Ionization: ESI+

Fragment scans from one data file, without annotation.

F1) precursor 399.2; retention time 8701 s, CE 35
# High (>50%)
354.9; 381.0
# Mid (15-50%)
321.1; 322.9; 325.1; 325.9; 327.0; 332.8; 336.9; 338.4; 339.9; 340.9; 343.0; 344.2; 353.7; 356.0; 358.0; 370.6; 372.8; 374.9; 375.7; 383.6; 385.3; 389.7
# Low (<15%)
265.1; 342.0; 357.1; 381.9

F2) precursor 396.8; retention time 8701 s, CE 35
# High (>50%)
322.0; 339.8
# Mid (15-50%)
277.9; 323.0; 351.9; 355.0; 378.1; 379.1; 396.9
# Low (<15%)
278.9; 309.0; 319.1; 320.9; 324.8; 325.9; 336.1; 336.9; 340.9; 352.8; 354.1; 355.8; 368.8; 370.0; 370.8; 371.7; 372.5; 373.7; 387.5

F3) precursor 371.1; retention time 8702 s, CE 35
# High (>50%)
355.2; 370.8
# Mid (15-50%)
326.9; 347.9; 353.0
# Low (<15%)
255.5; 290.8; 293.2; 296.9; 298.0; 299.7; 301.1; 302.4; 311.2; 312.0; 315.1; 326.1; 327.8; 329.0; 329.9; 343.9; 344.8; 345.9; 347.2; 352.3; 360.9; 361.9; 368.4

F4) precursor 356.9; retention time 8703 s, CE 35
# High (>50%)
285.9; 286.9; 356.7
# Mid (15-50%)
267.1; 267.9; 269.0; 284.9; 312.9; 314.1; 330.5; 333.6; 338.2; 339.0; 347.4; 351.8
# Low (<15%)
249.1; 265.0; 270.1; 283.2; 284.0; 296.1; 297.0; 312.0; 316.0; 329.3; 332.8; 341.4; 346.7

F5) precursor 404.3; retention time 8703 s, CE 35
# High (>50%)
360.2; 363.0; 380.6; 385.9
# Mid (15-50%)
269.9; 276.0; 314.0; 314.8; 316.1; 319.2; 328.0; 329.9; 331.1; 332.0; 333.0; 337.5; 339.9; 343.1; 344.0; 344.9; 359.5; 360.9; 361.9; 375.9; 377.7; 378.8; 386.9; 394.7

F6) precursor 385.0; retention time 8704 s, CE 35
# High (>50%)
384.8
# Mid (15-50%)
340.7; 366.8
# Low (<15%)
254.3; 268.2; 294.4; 303.0; 310.0; 311.0; 311.8; 312.9; 313.9; 316.8; 320.9; 324.8; 327.3; 342.1; 343.0; 344.0; 356.6; 358.4; 359.7; 360.7; 361.9; 372.9; 374.6; 375.6; 379.8

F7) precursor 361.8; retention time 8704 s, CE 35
# High (>50%)
316.9; 317.9; 337.8; 343.1; 362.0
# Mid (15-50%)
287.1; 288.1; 289.1; 289.9; 291.0; 301.1; 302.0; 303.0; 303.9; 305.0; 318.9; 320.0; 320.9; 332.8; 335.0; 335.8; 337.0; 338.8; 344.0; 352.9; 355.3; 356.6; 359.3

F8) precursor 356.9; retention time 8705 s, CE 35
# High (>50%)
285.2; 285.9; 287.0; 356.7
# Mid (15-50%)
267.2; 268.0; 269.0; 312.8; 314.3; 315.5; 338.1; 339.0
# Low (<15%)
215.8; 240.2; 270.0; 278.0; 284.5; 296.1; 297.1; 299.9; 301.1; 330.9; 331.9; 333.0; 334.0; 340.2; 341.2; 346.8

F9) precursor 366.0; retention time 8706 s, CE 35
# High (>50%)
321.9; 348.0; 365.7
# Mid (15-50%)
276.1; 277.8; 291.9; 294.0; 307.9; 309.4; 323.0; 324.9; 339.9; 342.8; 347.3; 356.7
# Low (<15%)
294.9; 305.2; 307.2; 310.7; 320.6; 323.9; 326.0; 335.9; 339.2; 341.9; 354.2; 361.4; 363.1

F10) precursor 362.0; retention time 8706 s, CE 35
# High (>50%)
317.9; 361.9
# Mid (15-50%)
287.9; 289.0; 301.8; 304.9; 316.8; 318.8; 320.4; 333.7; 335.7; 336.9; 338.7; 343.8
# Low (<15%)
245.2; 274.0; 289.9; 291.2; 295.1; 302.9; 303.9; 305.6; 321.2; 326.0; 347.4; 348.1; 352.5; 356.7

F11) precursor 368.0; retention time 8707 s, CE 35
# High (>50%)
367.6
# Mid (15-50%)
279.9; 293.9; 295.9; 297.8; 309.7; 323.3; 324.0; 326.2; 343.7; 344.7; 349.3; 350.0; 358.0; 362.9
# Low (<15%)
176.9; 252.0; 284.1; 296.8; 311.8; 324.8; 342.1; 342.7; 347.7; 358.7; 361.8; 364.7; 365.8

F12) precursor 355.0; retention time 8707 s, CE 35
# High (>50%)
284.9
# Mid (15-50%)
267.0; 354.7
# Low (<15%)
268.9; 283.0; 310.1; 310.9; 311.9; 313.8; 326.8; 328.7; 331.7; 336.4; 337.0; 339.2; 344.7

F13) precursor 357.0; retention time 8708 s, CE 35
# High (>50%)
286.8; 356.8
# Mid (15-50%)
268.1; 269.0; 284.8; 285.9; 312.9; 315.0; 330.8; 338.9; 346.7; 347.7
# Low (<15%)
240.1; 267.0; 271.1; 282.1; 294.9; 296.1; 297.1; 313.9; 315.9; 317.1; 328.9; 330.0; 331.8; 333.3; 333.9; 351.5

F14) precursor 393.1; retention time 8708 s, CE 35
# High (>50%)
148.8; 149.9; 280.0; 302.9; 349.0; 349.9; 351.8; 366.8; 374.9
# Mid (15-50%)
166.9; 279.0; 304.0; 319.0; 320.1; 320.9; 322.8; 332.4; 336.1; 337.1; 350.8; 364.8; 367.9; 369.3; 369.9; 379.0; 381.7; 382.8; 383.7

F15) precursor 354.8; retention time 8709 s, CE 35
# High (>50%)
284.8
# Mid (15-50%)
267.1; 311.1; 354.9
# Low (<15%)
264.1; 269.0; 279.9; 281.0; 282.8; 294.0; 310.2; 311.8; 313.0; 313.9; 326.8; 328.8; 330.8; 331.9; 336.1; 337.0; 339.0; 341.8; 344.7; 345.7; 349.9

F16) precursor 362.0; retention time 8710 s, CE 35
# High (>50%)
317.9; 318.9; 361.9
# Mid (15-50%)
287.8; 289.2; 289.9; 302.1; 305.1; 317.0; 320.1; 320.9; 335.1; 335.7; 336.8; 338.9; 343.3; 344.1; 357.5
# Low (<15%)
291.0; 291.9; 294.9; 300.0; 300.9; 304.1; 306.2; 356.7; 358.8; 359.9

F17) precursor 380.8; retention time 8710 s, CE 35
# High (>50%)
339.0; 362.0; 380.9
# Mid (15-50%)
291.0; 291.9; 306.0; 307.0; 308.9; 320.0; 321.1; 323.7; 336.0; 336.8; 337.8; 340.8; 352.1; 353.0; 354.7; 356.1; 356.8; 357.8; 363.1; 369.9; 371.6
# Low (<15%)
290.0; 303.9; 307.9; 319.2

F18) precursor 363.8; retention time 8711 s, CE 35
# High (>50%)
318.7; 319.8; 363.8
# Mid (15-50%)
247.1; 289.1; 289.9; 290.8; 291.9; 303.9; 306.0; 307.0; 307.9; 320.8; 322.1; 335.7; 337.7; 338.9; 339.8; 340.8; 345.4; 354.2
# Low (<15%)
148.8; 294.0; 302.9; 336.7; 346.0; 351.7; 357.4

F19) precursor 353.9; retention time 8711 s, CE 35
# High (>50%)
353.8
# Mid (15-50%)
282.0; 283.2; 293.9; 309.4; 310.2; 312.0; 313.1; 327.8; 328.8; 329.9; 330.9; 335.2; 335.9; 341.7; 344.8
# Low (<15%)
239.1; 263.9; 269.0; 292.7; 295.1; 296.4; 307.8; 311.0; 326.0; 326.7; 343.9; 348.6

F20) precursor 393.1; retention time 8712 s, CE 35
# High (>50%)
148.9; 392.7
# Mid (15-50%)
149.9; 280.0; 302.9; 319.0; 320.9; 322.8; 337.0; 339.6; 348.9; 349.8; 351.8; 366.0; 366.9; 370.0; 375.0; 380.6; 383.8
# Low (<15%)
166.9; 260.8; 320.2; 321.7; 332.9; 347.9; 350.8; 367.8; 378.8

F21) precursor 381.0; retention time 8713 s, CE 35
# High (>50%)
336.9; 362.9; 380.9
# Mid (15-50%)
246.8; 262.9; 291.0; 323.0; 324.0; 325.0; 339.2; 339.9; 352.7; 354.0; 354.9; 357.9; 362.2
# Low (<15%)
235.0; 292.9; 295.8; 306.8; 308.9; 316.1; 335.6; 337.9; 356.0; 357.2; 366.3; 375.5

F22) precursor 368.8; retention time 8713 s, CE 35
# High (>50%)
324.7; 368.8
# Mid (15-50%)
177.0; 250.0; 295.1; 308.0; 310.3; 325.6; 326.8; 327.9; 342.9; 344.8; 345.7; 350.1; 350.9; 363.8
# Low (<15%)
148.9; 280.9; 294.1; 298.3; 299.0; 309.1; 311.9; 312.9; 323.7; 340.8; 359.6; 365.5

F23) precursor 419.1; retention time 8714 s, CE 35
# High (>50%)
419.2
# Mid (15-50%)
274.8; 293.0; 330.0; 344.9; 346.9; 374.2; 374.8; 376.0; 378.0; 392.6; 395.8; 399.0; 400.9; 401.8; 409.8; 410.9
# Low (<15%)
126.8; 328.9; 348.0; 349.1; 351.8; 366.4; 376.8; 393.6; 395.0; 396.7; 398.1

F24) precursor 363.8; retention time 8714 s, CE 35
# High (>50%)
318.8; 319.9
# Mid (15-50%)
246.8; 288.9; 291.8; 306.1; 307.9; 320.9; 322.0; 337.1; 337.8; 339.9; 340.7; 345.1; 346.0; 363.8
# Low (<15%)
149.0; 278.9; 287.1; 289.9; 290.9; 301.0; 305.0; 322.9; 335.9; 339.0; 357.8; 360.7

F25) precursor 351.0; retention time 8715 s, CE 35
# High (>50%)
306.9; 327.9; 333.0; 350.7
# Mid (15-50%)
262.9; 273.0; 275.1; 276.8; 278.9; 290.9; 292.6; 294.1; 294.8; 306.3; 307.8; 308.9; 309.9; 323.0; 324.8; 325.8; 327.2; 332.1
# Low (<15%)
234.8; 262.1; 323.9; 337.3; 340.8; 344.7

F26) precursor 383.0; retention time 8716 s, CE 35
# High (>50%)
382.8
# Mid (15-50%)
339.9; 341.0; 342.0; 356.9; 365.0
# Low (<15%)
276.2; 292.2; 293.2; 294.2; 310.9; 311.9; 313.0; 317.1; 320.7; 322.9; 326.2; 327.0; 338.4; 339.2; 354.6; 357.7; 359.7; 364.1; 370.4; 373.0; 374.1; 380.8

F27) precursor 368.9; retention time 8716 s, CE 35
# High (>50%)
324.6; 350.7; 368.9
# Mid (15-50%)
281.0; 295.0; 295.9; 297.0; 298.8; 308.3; 312.0; 325.8; 327.0; 327.9; 342.7; 343.7; 344.9; 345.8; 358.6
# Low (<15%)
277.8; 302.2; 311.2; 312.9; 340.4; 341.1; 348.3; 353.8; 356.6; 363.6

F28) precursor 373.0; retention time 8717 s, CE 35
# High (>50%)
328.7; 349.8; 355.1; 357.2; 372.8
# Mid (15-50%)
129.0; 146.8; 241.9; 258.9; 260.0; 299.2; 301.0; 303.0; 313.3; 314.9; 329.9; 330.8; 332.0; 356.1; 363.0; 364.2
# Low (<15%)
187.2; 241.0; 310.4; 332.8; 346.2; 347.8; 349.0

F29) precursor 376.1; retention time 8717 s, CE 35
# High (>50%)
331.9; 334.8; 375.9
# Mid (15-50%)
303.1; 304.0; 311.8; 317.9; 332.7; 333.7; 347.9; 349.7; 350.8; 352.8; 358.0; 364.8; 366.5; 370.9
# Low (<15%)
287.4; 302.0; 306.7; 314.0; 315.9; 316.9; 329.7; 330.8; 335.9; 352.0; 363.7

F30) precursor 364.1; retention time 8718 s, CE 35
# High (>50%)
319.1; 319.9; 363.7
# Mid (15-50%)
291.8; 306.0; 320.9; 335.9; 337.8; 340.6; 346.0
# Low (<15%)
274.1; 275.9; 278.4; 290.0; 290.7; 294.1; 294.8; 304.0; 307.3; 322.1; 323.0; 337.0; 338.7; 339.6; 352.1; 353.8; 357.8; 358.6
